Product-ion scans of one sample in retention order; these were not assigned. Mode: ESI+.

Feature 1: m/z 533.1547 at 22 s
381.0647 6
363.1028 6
363.0618 4
362.0960 100
354.0894 3
353.0906 32
344.0873 17
332.0828 3
321.0484 13
281.0696 21
279.0414 6
273.0656 4
272.0670 34
263.0582 22
261.0247 4
200.0444 17
191.0384 35
182.0346 16

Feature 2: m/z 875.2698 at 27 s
533.6578 6
533.1555 11
363.0972 11
362.0959 100
353.0936 5

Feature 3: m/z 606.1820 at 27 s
435.1274 76
365.1147 9
363.1023 12
362.0982 100
354.0984 12
353.0903 52
345.0882 13
344.0822 9
321.0490 7
281.0699 22
279.0412 12
273.0734 7
272.0646 49
264.0706 16
263.0668 8
261.0283 8
200.0452 43
191.0378 39

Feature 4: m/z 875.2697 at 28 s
533.6552 4
533.1584 13
364.0969 3
363.0991 7
362.0961 100
353.0904 4

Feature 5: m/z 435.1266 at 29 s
381.0742 16
365.1043 38
362.0949 24
353.0922 31
321.0491 25
280.0396 19
279.0400 100
272.0665 36
264.0621 19
263.0540 17
261.0280 62
225.0309 17
200.0434 31
191.0383 88
183.0467 19
182.0339 49
170.9916 16
161.0246 17

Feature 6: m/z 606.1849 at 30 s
435.1207 54
426.1205 10
365.1116 8
363.1022 20
362.0940 100
353.0905 44
345.0897 11
344.0951 10
332.0879 11
321.0503 20
281.0661 14
279.0318 8
272.0652 52
264.0780 14
263.0639 13
261.0317 10
200.0431 34
191.0386 16

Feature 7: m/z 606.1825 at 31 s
483.1036 8
435.1227 35
381.0710 11
366.1198 8
363.0989 14
362.0978 100
354.1017 11
353.0931 39
344.0881 14
321.0505 13
293.0817 8
281.0736 19
272.0638 27
264.0670 16
263.0628 23
255.0637 19
200.0427 13
191.0394 35

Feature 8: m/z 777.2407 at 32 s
609.1606 4
436.1292 20
435.1266 100
435.0271 4
434.0104 6
433.0150 16
416.0552 4
397.0402 18
379.0343 8
362.0944 31
353.0914 9
344.0927 6
337.0263 4
295.0124 6
276.9995 15
272.0667 9
263.0631 5
204.0862 4

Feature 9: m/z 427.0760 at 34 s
365.0999 11
321.0551 13
279.0388 100
261.0300 66
245.0458 12
237.0312 21
231.0187 9
207.0211 9
203.0275 8
201.0053 23
189.0059 19
185.0076 14
177.0060 21
174.0465 9
170.9941 14
166.0529 8
163.0206 8
98.9779 12

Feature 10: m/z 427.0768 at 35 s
365.1010 9
281.9895 8
279.0395 100
261.0279 66
219.0202 20
216.9787 8
207.0186 17
203.0178 10
201.0088 22
195.0241 13
189.0055 20
185.0139 9
182.9958 15
177.0074 11
170.9958 14
161.0227 10
134.9978 8
98.9742 8

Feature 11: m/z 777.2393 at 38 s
632.2166 8
619.1143 8
501.0900 8
437.1199 10
436.1402 15
435.1276 100
435.0240 28
433.0172 24
426.1238 18
407.0747 9
397.0433 17
365.1046 9
362.0964 79
307.0134 9
278.0115 8
277.0023 47
263.0644 10
255.0602 10

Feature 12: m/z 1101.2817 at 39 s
761.1583 23
760.1643 13
759.1625 43
724.1851 9
723.1818 23
663.1583 8
604.1443 16
603.1436 100
543.1270 19
483.1055 31
436.0590 11
435.0563 15
420.0555 7
419.0417 7
418.0482 11
417.0408 12
365.1041 23
362.0975 14

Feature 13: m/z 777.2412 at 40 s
644.0135 9
436.1208 8
435.1263 100
435.0192 12
433.0144 33
426.1228 13
397.0473 15
379.0359 10
366.1036 8
365.1061 13
362.0954 24
353.0905 20
328.0382 8
321.0579 7
319.0092 7
295.0142 8
277.0037 18
272.0635 8

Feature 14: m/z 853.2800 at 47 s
582.1802 4
513.1666 5
512.1765 22
511.1620 100
508.6513 4
508.1466 5
479.0592 4
462.0832 4
454.0885 4
417.0685 4
407.0523 4
398.0593 4
366.1383 21
365.1021 27
205.0925 5
204.0882 28
168.0632 5
138.0544 8

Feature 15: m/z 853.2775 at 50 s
699.3530 6
652.0678 5
513.1599 8
512.1728 8
511.1631 100
467.9719 8
434.0077 7
397.9867 5
384.0480 6
381.0612 8
366.1357 16
365.1080 24
231.0608 5
204.0847 31
186.0773 11
168.0665 16
164.9180 6
138.0512 5

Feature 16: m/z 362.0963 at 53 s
347.1007 54
305.0863 40
285.0255 42
261.0363 62
247.0039 35
219.0164 48
200.0498 85
195.0585 35
191.0404 100
189.0072 53
170.9998 35
140.9864 36
137.0176 35
119.0141 42
105.0318 63
101.0277 43
86.0341 40
85.0306 66

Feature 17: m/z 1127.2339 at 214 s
962.1147 7
917.5290 10
862.4954 9
785.9560 6
731.2657 8
690.4147 8
569.2328 6
407.1581 6
367.1437 19
366.1412 100
324.2086 6
204.0862 51
199.1770 8
186.0750 19
169.0706 11
168.0646 61
138.0537 28
126.0560 25

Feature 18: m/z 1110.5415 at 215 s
1110.5365 11
1039.5028 10
1038.9832 5
1002.9691 4
982.4398 4
976.9471 4
962.4749 4
832.8658 4
774.3499 4
385.2484 8
366.1354 4
287.1780 16
286.1759 100
212.1489 5
211.1438 22
190.1223 5
183.1476 15
86.0964 5

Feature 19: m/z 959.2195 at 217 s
888.4230 2
858.8925 4
858.6514 4
858.3945 7
830.3864 3
729.3531 2
385.2452 5
288.1831 2
287.1786 20
286.1760 100
211.1438 19
189.1228 5
183.1475 21
143.1213 2

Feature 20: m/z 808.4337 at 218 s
729.4024 49
692.3577 37
691.3479 100
578.2715 79
572.3261 39
476.2368 51
450.2079 40
448.2295 57
427.7076 39
365.2047 41
282.1812 40
280.1660 64
252.1067 46
230.1131 52
205.1181 69
183.1481 55
169.1323 37
136.0767 40

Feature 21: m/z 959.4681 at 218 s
887.6619 2
859.4048 4
858.9081 6
858.4002 5
788.1092 2
729.3516 2
385.2436 4
288.1850 2
287.1785 15
286.1755 100
284.1568 2
211.1436 24
189.1230 7
184.1499 3
183.1493 24
171.1125 2

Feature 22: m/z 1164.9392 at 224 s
1143.6348 8
1115.1561 7
1055.1082 8
1030.5970 8
570.2212 10
569.2205 14
512.2007 7
495.1847 7
367.1358 27
366.1402 100
233.0806 13
227.1731 11
204.0866 52
186.0759 31
168.0665 69
139.0605 11
138.0543 33
84.0456 7

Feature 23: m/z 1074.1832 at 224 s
979.4480 4
979.1060 4
945.7637 4
512.2050 5
385.2464 9
366.1403 10
288.1784 4
287.1766 16
286.1752 100
284.1590 5
211.1460 20
205.0869 3
204.0907 6
190.1327 4
189.1237 5
186.0784 3
183.1477 24
138.0556 4

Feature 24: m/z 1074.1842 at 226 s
979.4478 14
979.1270 16
812.3666 10
612.8817 9
499.2603 8
366.1374 25
287.1763 11
286.1761 100
274.0917 28
211.1433 22
204.0882 48
197.0470 14
186.0765 16
183.1503 17
168.0647 37
144.0636 19
138.0546 23
127.0379 8

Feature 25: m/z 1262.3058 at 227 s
989.2142 6
927.8714 7
658.2341 10
569.2350 7
512.2051 12
407.1492 7
367.1423 10
366.1377 100
293.1068 8
274.0856 20
205.0889 8
204.0856 93
186.0763 11
170.0660 9
168.0653 36
139.0583 17
138.0555 39
126.0545 13

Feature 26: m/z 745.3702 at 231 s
669.7933 5
564.1901 5
563.1949 10
545.1935 6
346.1227 6
333.0635 7
329.1150 8
288.1793 7
287.1815 14
286.1763 100
260.0819 9
252.1321 7
242.0765 9
211.1420 27
189.1212 12
184.1484 7
183.1509 32
171.0719 5

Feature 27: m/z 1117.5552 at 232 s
1117.5426 24
975.4705 15
974.9638 13
974.4557 20
916.4370 9
915.9182 9
859.8844 9
774.8357 10
401.2432 8
385.2482 9
355.0344 8
287.1792 17
286.1763 100
211.1433 23
204.0900 15
189.1260 8
183.1498 16
168.0642 7

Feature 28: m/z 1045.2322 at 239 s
933.5118 36
862.4747 76
782.9056 42
729.3992 45
701.3745 42
687.3775 35
644.8322 39
598.3196 37
572.3300 56
485.2331 59
426.2328 68
372.1505 93
280.1655 34
243.1085 100
226.0817 34
197.1291 56
183.1485 36
169.1314 40

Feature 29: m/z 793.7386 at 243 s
764.9249 37
764.4246 66
763.9233 100
755.4055 17
717.0624 46
683.0244 15
622.3461 16
515.1837 15
514.1791 38
443.1459 16
339.2060 27
328.1115 15
284.1231 45
213.0866 71
211.1452 33
197.1239 15
183.1524 32
169.1310 16

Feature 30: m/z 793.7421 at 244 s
764.9287 22
764.4290 35
763.9285 60
717.0553 19
716.7365 17
622.6822 19
514.1813 33
443.1411 18
340.2020 16
339.2039 30
328.1094 23
284.1249 60
228.1687 16
214.0899 18
213.0862 100
211.1427 28
185.0564 16
183.1524 29

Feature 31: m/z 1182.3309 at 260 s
1182.3306 24
1144.6418 21
1143.6538 41
862.4733 27
785.4453 22
784.9427 28
636.3672 21
572.3265 38
426.2381 25
415.2547 26
411.2993 19
298.2130 67
282.1782 24
280.1635 32
197.1294 26
185.1281 100
183.1477 19
168.0620 18

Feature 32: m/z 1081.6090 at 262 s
863.4736 61
862.4760 71
784.9388 45
729.4153 42
572.3311 66
482.7885 38
482.2849 65
455.2746 41
448.2282 66
426.2397 100
425.7450 94
390.2275 38
298.1746 52
280.1669 44
230.1112 49
197.1255 40
183.1508 39
169.1325 66

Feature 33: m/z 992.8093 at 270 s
862.4819 81
608.3755 80
603.3444 65
572.3310 72
509.3058 56
426.2341 76
420.2337 53
408.2272 66
396.2242 55
325.1895 65
282.1819 83
280.1639 77
230.1140 82
211.1444 70
205.1163 88
197.1275 100
183.1487 70
169.1348 89

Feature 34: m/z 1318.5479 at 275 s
1144.6517 89
1143.6462 100
955.5673 35
862.4730 53
785.4454 49
784.9417 54
572.8282 35
572.3311 48
552.3146 36
468.2585 47
453.2428 67
426.2329 50
387.2031 35
369.1924 72
354.1768 54
300.1718 52
226.1169 42
205.1185 43

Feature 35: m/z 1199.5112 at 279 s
1144.6573 70
1143.6539 100
889.5240 39
785.4469 41
784.9437 43
729.4016 39
572.3254 59
448.2273 35
426.2364 54
408.2265 44
354.1784 66
323.1687 54
282.1794 35
280.1695 34
230.1144 38
226.1203 63
197.1296 40
157.1329 38

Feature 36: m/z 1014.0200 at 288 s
862.4776 22
696.4114 18
624.3699 43
598.2986 22
572.3274 19
511.2871 30
453.2475 19
436.2541 36
355.2336 31
354.1772 42
327.1649 19
325.1858 18
323.1717 41
309.1560 20
227.1739 19
226.1187 100
211.1444 30
183.1493 27

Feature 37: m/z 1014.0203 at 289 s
952.5274 16
697.3649 15
624.3723 27
598.3029 17
511.2888 31
436.2547 23
355.2332 27
354.1755 32
327.1651 23
323.1711 31
280.1678 16
227.1764 15
226.1190 100
211.1434 33
198.1223 19
197.1289 16
183.1489 35
169.1329 15

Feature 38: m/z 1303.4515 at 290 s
1143.6556 46
1053.6056 27
1052.5896 51
1051.5968 87
862.4842 33
784.9464 37
697.3732 28
625.3722 32
624.3727 68
512.2834 29
511.2905 75
440.2479 36
436.2568 39
426.2337 33
355.2347 35
327.1683 50
226.1189 100
183.1483 38

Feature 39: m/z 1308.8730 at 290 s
1144.6549 38
1143.6444 70
1052.6021 38
1051.5961 77
862.4702 43
697.3696 40
624.3785 50
511.2825 52
453.2458 49
436.2529 54
355.2321 41
327.1678 40
323.1730 55
226.1515 43
226.1193 100
211.1451 65
204.0873 48
183.1461 40

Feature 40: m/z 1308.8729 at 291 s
1143.6511 51
1051.5887 43
663.4070 27
624.3665 38
572.3298 28
511.2844 57
453.2488 26
355.2369 30
354.1761 31
327.1656 32
309.1542 25
227.1723 24
226.1551 32
226.1192 100
211.1470 44
204.0903 31
184.1494 24
183.1510 36

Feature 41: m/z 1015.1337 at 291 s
697.3621 17
624.3661 31
598.2980 23
511.2906 28
453.2467 18
436.2510 35
355.2323 25
354.1800 24
327.1666 22
323.1693 31
309.1556 15
280.1647 22
226.1182 100
211.1414 30
199.1797 19
198.1229 23
183.1494 36
169.1346 16

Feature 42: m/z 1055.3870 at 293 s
946.5290 16
624.3809 16
470.2401 27
436.2547 21
366.1382 44
309.1578 28
274.0904 32
226.1187 100
211.1417 46
204.0865 71
186.0741 24
183.1462 28
168.0649 16
138.0536 45
126.0542 22
115.0854 24
110.0720 16
101.0720 29

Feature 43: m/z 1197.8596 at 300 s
578.3012 19
566.3284 19
480.3193 18
473.2405 21
453.2458 26
436.2571 32
410.2397 18
367.2320 25
327.1649 22
323.1711 28
268.1641 23
226.1175 100
217.1319 17
211.1443 54
198.1261 19
183.1498 39
169.1007 15
136.0761 22

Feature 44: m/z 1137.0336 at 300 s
624.3691 15
533.3052 13
473.2326 15
453.2457 14
436.2558 26
410.2383 17
367.2325 12
366.1386 12
340.1607 24
327.1619 13
309.1554 13
268.1635 16
227.1160 13
226.1178 100
217.1348 18
211.1428 38
183.1484 34
169.1329 16

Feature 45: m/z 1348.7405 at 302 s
776.4738 18
624.3654 25
598.3010 21
572.3198 18
566.3278 23
473.2379 32
436.2523 39
410.2422 19
324.2254 18
318.1459 20
268.1710 24
245.1309 19
227.1200 26
226.1186 100
211.1459 51
198.1248 18
183.1479 30
169.0951 17

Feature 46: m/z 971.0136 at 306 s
697.3668 15
624.3716 21
598.3022 14
511.2865 16
453.2473 17
436.2561 17
354.1782 22
327.1677 16
323.1700 25
226.1187 100
211.1440 47
203.1209 19
198.1235 20
197.1270 21
183.1486 43
169.1333 18
155.1180 18
115.0877 14

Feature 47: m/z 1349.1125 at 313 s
1143.6422 22
1074.5659 22
911.4998 38
624.3699 30
566.3293 25
480.3179 31
453.2451 21
436.2527 54
410.2396 35
367.2322 31
363.1643 18
327.1686 18
323.1726 27
268.1667 27
226.1180 100
211.1443 27
183.1493 45
169.0993 20

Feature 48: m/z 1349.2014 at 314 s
1143.6310 26
1074.5674 21
912.5053 25
911.4990 28
624.3721 20
566.3318 19
480.3218 30
453.2394 37
436.2525 43
410.2379 36
367.2344 30
323.1738 22
282.1797 23
268.1689 28
226.1184 100
211.1418 29
183.1494 41
169.0960 24

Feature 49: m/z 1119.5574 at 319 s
1074.5580 15
598.3140 16
572.3350 17
470.2487 16
453.2480 18
436.2505 29
426.2306 15
422.2374 16
367.2303 18
323.1740 31
226.1186 100
211.1439 40
198.1238 20
197.1281 17
183.1478 51
169.1311 22
169.1003 18
110.0704 18

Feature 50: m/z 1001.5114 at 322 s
716.3542 16
578.3207 17
453.2428 17
436.2536 18
410.2417 20
356.1955 17
354.1764 21
340.1627 17
323.1713 19
268.1655 21
233.1335 16
226.1176 100
211.1420 57
198.1262 29
197.1257 24
183.1499 43
169.0983 23
110.0706 19

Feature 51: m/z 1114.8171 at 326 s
911.5082 16
473.2364 18
453.2388 18
436.2515 20
410.2409 26
367.2302 34
323.1672 40
268.1643 21
245.1279 23
233.1287 20
226.1189 100
211.1448 43
207.1104 16
198.1258 18
197.1312 19
183.1490 29
169.1324 16
169.0973 17

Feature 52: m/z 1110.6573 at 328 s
912.4815 17
911.5044 20
862.4763 19
624.3656 19
511.2887 16
470.2435 18
453.2411 21
436.2544 37
410.2399 34
363.1685 17
340.1566 20
323.1727 29
268.1633 19
226.1192 100
211.1449 34
197.1249 17
183.1477 31
169.1335 19

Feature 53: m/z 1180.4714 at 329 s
1059.6145 19
911.4978 18
572.3194 21
566.3232 23
453.2439 23
436.2513 30
422.2401 18
410.2364 19
367.2363 24
363.1646 19
327.1648 18
323.1721 29
268.1664 22
226.1188 100
211.1454 62
183.1484 34
169.1328 19
169.0938 20

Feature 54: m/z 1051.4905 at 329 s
624.3709 18
598.3026 15
453.2424 17
436.2521 35
354.1758 25
340.1627 20
323.1690 29
310.2063 14
268.1686 14
261.1226 15
245.1343 15
227.1228 18
226.1535 17
226.1186 100
211.1468 50
198.1228 29
183.1485 38
169.1315 16

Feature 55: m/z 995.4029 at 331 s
624.3716 23
511.2831 24
473.2430 22
453.2397 19
436.2564 28
425.2541 18
410.2391 44
354.1750 31
340.1710 20
323.1694 40
318.1431 23
226.1206 100
211.1473 30
198.1252 17
197.1275 27
183.1510 32
169.1373 18
101.0720 20

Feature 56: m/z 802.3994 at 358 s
769.9156 8
604.3286 19
569.3047 8
558.3095 16
557.3029 22
556.3036 100
539.3029 10
338.2788 16
337.2754 49
294.0760 14
294.0391 9
220.0383 10
206.1017 11
188.0901 12
152.0700 29
140.0749 10
121.1013 8
120.0822 11

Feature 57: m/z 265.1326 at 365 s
265.1316 100
251.1166 2
248.1256 11
247.1232 68
243.0590 1
230.1166 2
229.1092 27
228.9887 2
223.1853 2
219.0822 2
211.0997 19
206.0795 1
165.0090 2
151.0399 2
133.0974 2
128.9855 3
102.9876 2
82.9745 2

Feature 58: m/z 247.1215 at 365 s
247.1213 100
243.0959 8
229.1096 16
227.1107 8
212.1001 9
211.1068 10
209.0340 5
195.1229 5
191.0972 6
190.9603 7
165.0051 14
155.0366 7
152.0183 5
151.0236 8
133.0661 6
132.9482 6
124.0860 10
98.0919 6

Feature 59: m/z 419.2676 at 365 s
419.2689 3
283.1425 16
266.1353 11
265.1315 100
248.1247 6
247.1214 64
229.1101 20
211.1006 11

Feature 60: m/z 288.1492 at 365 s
283.1424 13
268.1331 3
267.1340 5
266.1328 15
265.1322 100
263.0934 6
249.1559 3
248.1276 8
247.1211 87
242.1910 3
229.1118 29
212.1039 3
211.1024 26
199.1136 3
184.1140 4
148.9906 3
118.9406 3
95.0851 3

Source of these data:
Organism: Homo sapiens
Acquired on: maXis
Material: breast milk
Extract: methanol-water (4:1)
Method: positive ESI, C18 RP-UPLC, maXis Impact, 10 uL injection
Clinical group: healthy
